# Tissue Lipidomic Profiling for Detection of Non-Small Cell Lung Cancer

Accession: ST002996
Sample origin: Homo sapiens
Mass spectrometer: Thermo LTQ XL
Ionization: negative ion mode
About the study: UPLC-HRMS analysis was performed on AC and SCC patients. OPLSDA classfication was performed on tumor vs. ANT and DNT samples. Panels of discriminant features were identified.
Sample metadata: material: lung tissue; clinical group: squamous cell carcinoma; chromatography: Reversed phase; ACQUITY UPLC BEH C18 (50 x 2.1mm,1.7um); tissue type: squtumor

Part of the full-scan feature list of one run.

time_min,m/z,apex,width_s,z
13.91,734.592,4.0e6,9,1
13.91,718.637,2.4e6,9,1
13.91,872.683,2.1e6,9,-
13.91,656.576,1.5e6,10,1
13.96,826.634,1.9e6,10,1
13.98,850.633,8.8e5,7,1
14.00,800.618,1.9e6,9,1
14.02,856.689,1.3e7,8,1
14.02,872.640,3.6e6,12,1
14.02,873.683,1.2e6,15,-
14.02,846.658,1.1e6,12,1
14.02,924.674,9.9e5,9,1
14.04,695.639,3.7e6,9,1
14.06,763.626,6.6e5,12,1
14.08,669.624,7.8e5,9,1
14.08,874.687,6.7e5,15,1
14.10,112.984,7.2e6,19,-
14.10,706.636,1.8e6,9,1
14.14,873.713,7.0e5,9,-
14.14,712.649,6.6e5,8,1
14.16,680.621,8.2e6,8,1
14.16,748.608,2.0e6,8,1
14.16,697.611,1.1e6,8,1
14.16,670.592,8.6e5,8,1
14.19,112.984,7.9e6,6,-
14.19,710.631,9.3e5,6,-
14.19,810.639,8.2e5,10,1
14.19,784.623,7.1e5,10,1
14.27,942.718,1.9e6,13,1
14.29,916.702,2.4e6,13,1
14.29,678.641,2.2e6,10,1
14.29,890.686,1.7e6,10,1
14.31,966.718,5.7e5,9,1
14.33,112.984,9.4e6,14,-
14.33,788.640,7.1e5,13,1
14.35,720.652,3.2e6,9,1
14.35,126.904,2.1e6,35,-
14.37,887.723,9.9e5,9,1
14.39,694.637,4.5e7,8,1
14.39,762.624,9.0e6,12,1
